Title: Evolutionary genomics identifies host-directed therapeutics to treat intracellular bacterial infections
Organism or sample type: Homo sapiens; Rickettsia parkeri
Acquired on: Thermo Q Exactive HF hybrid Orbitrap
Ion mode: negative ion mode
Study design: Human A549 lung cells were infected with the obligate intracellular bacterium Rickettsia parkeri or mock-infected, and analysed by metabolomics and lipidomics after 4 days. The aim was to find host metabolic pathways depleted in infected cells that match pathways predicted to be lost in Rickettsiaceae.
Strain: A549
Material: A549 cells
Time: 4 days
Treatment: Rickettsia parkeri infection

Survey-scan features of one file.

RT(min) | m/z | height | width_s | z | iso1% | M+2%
8.66 | 878.666 | 1.5e6 | 6 | 1 | 65 | 26
8.66 | 741.637 | 1.3e6 | 4 | 1 | 41 | 20
8.66 | 808.614 | 1.3e6 | 6 | 1 | 69 | 31
8.66 | 1319.903 | 8.4e5 | 6 | 1 | 79 | 41
8.66 | 914.725 | 8.2e5 | 5 | 1 | 64 | -
8.66 | 724.647 | 6.7e5 | 5 | 1 | 62 | -
8.66 | 301.797 | 5.5e5 | 7 | - | - | -
8.66 | 1478.286 | 4.5e5 | 4 | 1 | 88 | 52
8.66 | 672.457 | 4.5e5 | 5 | 2 | 71 | -
8.66 | 900.706 | 3.9e5 | 6 | - | - | -
8.66 | 1334.245 | 3.7e5 | 3 | 1 | 89 | 71
8.66 | 728.558 | 3.1e5 | 5 | - | - | -
8.66 | 1471.963 | 2.9e5 | 7 | - | - | -
8.66 | 881.722 | 2.8e5 | 5 | - | - | -
8.66 | 702.661 | 2.5e5 | 4 | - | - | -
8.66 | 244.064 | 2.3e5 | 23 | - | - | -
8.66 | 766.657 | 2.1e5 | 7 | - | - | -
8.66 | 731.558 | 2.0e5 | 6 | - | - | -
8.66 | 391.304 | 2.0e5 | 6 | - | - | -
8.67 | 884.722 | 1.3e6 | 5 | - | - | -
8.67 | 1367.900 | 1.0e6 | 7 | - | - | -
8.67 | 790.655 | 6.3e5 | 5 | 1 | 63 | -
8.67 | 975.827 | 3.8e5 | 5 | - | - | -
8.67 | 1409.953 | 3.7e5 | 7 | - | - | -
8.67 | 1449.975 | 2.8e5 | 4 | - | - | -
8.68 | 808.426 | 1.1e6 | 4 | 1 | 40 | -
8.68 | 704.658 | 9.1e5 | 6 | - | - | -
8.68 | 926.724 | 4.5e5 | 5 | 1 | 66 | -
8.68 | 387.275 | 4.0e5 | 18 | - | - | -
8.68 | 988.837 | 2.9e5 | 6 | - | - | -
8.68 | 824.445 | 2.4e5 | 5 | - | - | -
8.68 | 730.556 | 3.9e5 | 5 | - | - | -
8.68 | 1359.291 | 2.2e5 | 4 | - | - | -
8.68 | 667.552 | 2.1e5 | 13 | - | - | -
8.69 | 788.645 | 1.2e6 | 6 | 1 | 50 | -
8.69 | 718.674 | 1.1e6 | 6 | 1 | 59 | -
8.69 | 301.790 | 1.1e6 | 5 | - | - | -
8.69 | 745.621 | 1.8e5 | 8 | - | - | -
8.69 | 708.994 | 1.7e5 | 5 | - | - | -
8.70 | 738.665 | 1.0e6 | 2 | - | - | -
8.70 | 940.739 | 7.3e5 | 7 | - | - | -
8.70 | 960.807 | 4.9e5 | 5 | 1 | 78 | 29
8.70 | 705.660 | 4.9e5 | 6 | - | - | -
8.70 | 701.658 | 4.0e5 | 4 | - | - | -
8.70 | 1010.283 | 3.9e5 | 4 | 2 | 79 | -
8.70 | 1376.949 | 3.1e5 | 6 | - | - | -
8.70 | 1410.956 | 3.0e5 | 8 | - | - | -
8.70 | 1457.917 | 2.5e5 | 8 | - | - | -
8.70 | 746.599 | 2.1e5 | 5 | - | - | -
8.70 | 391.274 | 1.8e5 | 5 | - | - | -
8.71 | 974.824 | 5.1e5 | 5 | - | - | -
8.71 | 914.786 | 4.2e5 | 5 | 1 | 65 | -
8.71 | 343.235 | 3.3e5 | 7 | - | - | -
8.71 | 343.248 | 2.6e5 | 7 | - | - | -
8.71 | 1011.287 | 2.5e5 | 5 | - | - | -
8.71 | 772.654 | 2.0e5 | 7 | - | - | -
8.71 | 806.626 | 2.0e5 | 10 | - | - | -
8.71 | 918.717 | 1.9e5 | 4 | - | - | -
8.71 | 223.028 | 1.7e5 | 9 | - | - | -
8.72 | 342.984 | 4.1e5 | 6 | 2 | 39 | -
8.72 | 941.742 | 3.5e5 | 7 | - | - | -
8.72 | 1443.931 | 3.3e5 | 8 | 1 | 67 | -
8.72 | 632.636 | 1.8e5 | 5 | - | - | -
8.73 | 1476.922 | 4.8e5 | 5 | 1 | 48 | -
8.73 | 342.997 | 2.7e5 | 7 | 2 | 48 | -
8.73 | 1456.911 | 2.4e5 | 8 | - | - | -
8.73 | 383.175 | 2.1e5 | 10 | - | - | -
8.73 | 919.717 | 2.0e5 | 5 | - | - | -
8.74 | 988.776 | 4.4e5 | 6 | 1 | 56 | 19
8.74 | 437.291 | 3.6e5 | 137 | - | - | -
8.74 | 1409.882 | 2.4e5 | 4 | - | - | -
8.74 | 938.761 | 2.3e5 | 5 | 1 | 71 | -
8.75 | 916.740 | 6.0e5 | 8 | - | - | -
8.75 | 1475.915 | 4.4e5 | 7 | - | - | -
8.75 | 942.757 | 3.8e5 | 6 | 1 | 61 | -
8.75 | 945.736 | 2.5e5 | 5 | 1 | 43 | -
8.75 | 256.083 | 2.3e5 | 24 | - | - | -
8.75 | 710.473 | 2.3e5 | 3 | - | - | -
8.76 | 928.741 | 3.0e5 | 7 | 1 | 82 | -
8.76 | 931.722 | 2.1e5 | 5 | - | - | -
8.76 | 876.708 | 1.8e5 | 5 | - | - | -
8.78 | 917.743 | 3.2e5 | 8 | - | - | -
8.78 | 890.724 | 2.6e5 | 6 | - | - | -
8.78 | 903.727 | 2.4e5 | 9 | - | - | -
8.79 | 698.472 | 1.3e6 | 6 | 2 | 84 | -
8.79 | 944.730 | 3.2e5 | 8 | - | - | -
8.79 | 710.624 | 3.0e5 | 6 | - | - | -
8.79 | 1436.902 | 1.9e5 | 5 | - | - | -
8.79 | 665.537 | 2.3e5 | 42 | - | - | -
8.79 | 349.739 | 2.2e5 | 7 | - | - | -
8.79 | 699.977 | 2.2e5 | 7 | - | - | -
8.79 | 619.462 | 2.0e5 | 38 | - | - | -
8.79 | 349.501 | 1.8e5 | 7 | 2 | 45 | -
8.79 | 872.639 | 1.8e5 | 18 | - | - | -
8.81 | 1448.967 | 1.3e6 | 10 | - | - | -
8.81 | 699.473 | 5.4e5 | 6 | - | - | -
8.81 | 301.795 | 5.2e5 | 2 | - | - | -
8.81 | 349.488 | 2.6e5 | 7 | - | - | -
8.81 | 493.363 | 2.1e5 | 6 | - | - | -
8.82 | 1501.932 | 4.0e5 | 6 | 1 | 86 | -
8.82 | 1435.893 | 2.3e5 | 5 | - | - | -
8.82 | 1469.946 | 2.1e5 | 8 | 1 | 77 | -
8.83 | 1447.961 | 1.4e6 | 12 | - | - | -
8.83 | 1482.927 | 2.5e5 | 7 | 1 | 87 | 42
8.84 | 1503.934 | 1.8e5 | 8 | - | - | -
8.85 | 1504.914 | 1.9e5 | 10 | - | - | -
8.85 | 812.656 | 1.4e6 | 6 | 1 | 49 | 17
8.85 | 838.671 | 7.8e5 | 7 | 1 | 58 | 18
8.85 | 894.655 | 2.4e5 | 10 | - | - | -
8.85 | 1382.919 | 1.9e5 | 9 | - | - | -
8.87 | 711.671 | 4.0e5 | 6 | 1 | 34 | -
8.87 | 739.654 | 2.4e5 | 9 | - | - | -
8.88 | 1426.975 | 1.5e6 | 7 | 1 | 28 | 6
8.88 | 711.480 | 6.3e5 | 6 | 1 | 49 | -
8.88 | 696.653 | 5.9e5 | 5 | 1 | 54 | 14
8.88 | 301.788 | 4.3e5 | 4 | - | - | -
8.88 | 1527.950 | 2.7e5 | 7 | 1 | 82 | 52
8.88 | 1381.914 | 2.6e5 | 5 | - | - | -
8.89 | 1359.934 | 1.4e6 | 6 | 1 | 74 | 35
8.89 | 710.668 | 8.7e5 | 6 | - | - | -
8.89 | 367.244 | 5.3e5 | 17 | - | - | -
8.90 | 1446.950 | 1.7e6 | 7 | - | - | -
8.90 | 711.982 | 5.9e5 | 7 | 2 | 52 | -
8.90 | 686.624 | 4.1e5 | 4 | 1 | 47 | 36
8.90 | 369.241 | 2.1e5 | 17 | - | - | -
8.90 | 782.570 | 1.8e5 | 13 | - | - | -
8.91 | 301.794 | 5.0e5 | 7 | - | - | -
8.91 | 692.472 | 2.9e5 | 6 | 2 | 101 | -
8.91 | 706.675 | 2.3e5 | 4 | - | - | -
8.91 | 1530.926 | 1.8e5 | 6 | 1 | 77 | 53
8.91 | 395.266 | 1.8e5 | 12 | - | - | -
8.91 | 738.645 | 5.5e5 | 4 | - | - | -
8.91 | 1436.969 | 2.6e5 | 8 | - | - | -
8.91 | 673.482 | 2.1e5 | 21 | - | - | -
8.91 | 561.304 | 1.8e5 | 13 | - | - | -
8.92 | 1407.932 | 1.0e6 | 7 | 1 | 83 | 45
8.92 | 842.666 | 9.4e5 | 6 | 1 | 52 | 19
8.92 | 683.632 | 7.9e5 | 6 | 1 | 49 | -
8.93 | 758.671 | 1.8e5 | 7 | - | - | -
8.94 | 626.548 | 2.3e5 | 15 | 1 | 43 | -
8.94 | 656.613 | 1.8e5 | 5 | 1 | 47 | -
8.94 | 664.648 | 1.8e5 | 7 | - | - | -
8.94 | 680.657 | 1.1e6 | 5 | 1 | 48 | 10
8.94 | 666.642 | 8.4e5 | 5 | 1 | 43 | 15
8.94 | 675.391 | 3.2e5 | 14 | - | - | -
8.94 | 724.488 | 2.1e5 | 5 | - | - | -
8.96 | 663.644 | 3.5e5 | 6 | - | - | -
8.96 | 982.791 | 3.3e5 | 6 | 1 | 72 | -
8.96 | 301.786 | 2.7e5 | 4 | - | - | -
8.97 | 780.568 | 6.4e5 | 14 | 1 | 60 | -
8.97 | 1471.962 | 6.2e5 | 7 | 1 | 84 | -
8.97 | 776.640 | 3.0e5 | 5 | 1 | 38 | -
8.97 | 394.263 | 7.4e5 | 16 | - | - | -
8.97 | 705.652 | 6.8e5 | 6 | 1 | 46 | -
8.97 | 823.620 | 6.0e5 | 12 | 1 | 40 | -
8.97 | 508.350 | 5.9e5 | 16 | - | - | -
8.97 | 746.680 | 5.1e5 | 5 | 1 | 42 | -
8.97 | 1032.803 | 2.7e5 | 6 | 1 | 64 | 27
8.97 | 676.393 | 1.8e5 | 13 | - | - | -
8.98 | 728.632 | 8.0e5 | 5 | 1 | 51 | 35
8.98 | 970.749 | 5.0e5 | 7 | 1 | 66 | 25
8.98 | 738.664 | 4.4e5 | 5 | - | - | -
8.98 | 739.663 | 3.8e5 | 5 | 1 | 39 | -
8.98 | 705.982 | 2.3e5 | 2 | - | - | -
8.99 | 984.764 | 6.9e5 | 6 | 1 | 69 | 24
8.99 | 1433.947 | 5.9e5 | 5 | 1 | 84 | 63
8.99 | 662.646 | 4.0e5 | 5 | - | - | -
8.99 | 633.344 | 2.2e5 | 15 | - | - | -
8.99 | 751.659 | 2.2e5 | 7 | - | - | -
8.99 | 1000.722 | 1.9e5 | 5 | 1 | 72 | -
8.99 | 559.348 | 1.8e5 | 10 | - | - | -
8.99 | 932.735 | 1.7e6 | 5 | 1 | 58 | 20
8.99 | 918.719 | 1.1e6 | 5 | 1 | 58 | 24
8.99 | 822.617 | 9.8e5 | 13 | - | - | -
8.99 | 752.680 | 9.0e5 | 5 | 1 | 62 | -
8.99 | 692.657 | 7.3e5 | 7 | - | - | -
8.99 | 935.707 | 2.3e5 | 5 | 1 | 85 | 49
8.99 | 1014.737 | 2.2e5 | 5 | - | - | -
9.00 | 509.352 | 2.0e5 | 14 | - | - | -
9.00 | 961.721 | 1.8e5 | 6 | 1 | 69 | -
9.01 | 1040.753 | 2.6e5 | 5 | 1 | 58 | -
9.01 | 1497.968 | 1.8e5 | 5 | 1 | 59 | -
9.02 | 1026.737 | 2.4e5 | 5 | 1 | 53 | 25
9.02 | 802.661 | 2.1e5 | 6 | 1 | 56 | -
9.02 | 1369.915 | 2.0e5 | 7 | 1 | 91 | -
9.02 | 598.517 | 2.0e5 | 13 | - | - | -
9.02 | 1499.993 | 1.8e5 | 9 | 1 | 85 | -
9.04 | 1395.931 | 1.5e6 | 7 | 1 | 87 | -
9.04 | 1347.933 | 1.5e6 | 7 | 1 | 79 | 38
9.04 | 944.734 | 1.4e6 | 6 | 1 | 69 | 25
9.04 | 880.682 | 2.9e5 | 5 | - | - | -
9.05 | 960.757 | 4.6e5 | 6 | - | - | -
9.06 | 1505.950 | 1.8e5 | 9 | - | - | -
9.07 | 1437.991 | 8.0e5 | 7 | 1 | 91 | -
9.07 | 686.472 | 6.0e5 | 8 | 2 | 113 | -
9.07 | 881.685 | 2.0e5 | 5 | - | - | -
9.08 | 1504.951 | 3.9e5 | 10 | - | - | -
9.09 | 350.242 | 6.8e5 | 7 | - | - | -
9.09 | 700.985 | 6.3e5 | 6 | - | - | -
9.09 | 1400.167 | 6.0e5 | 7 | 1 | 68 | -
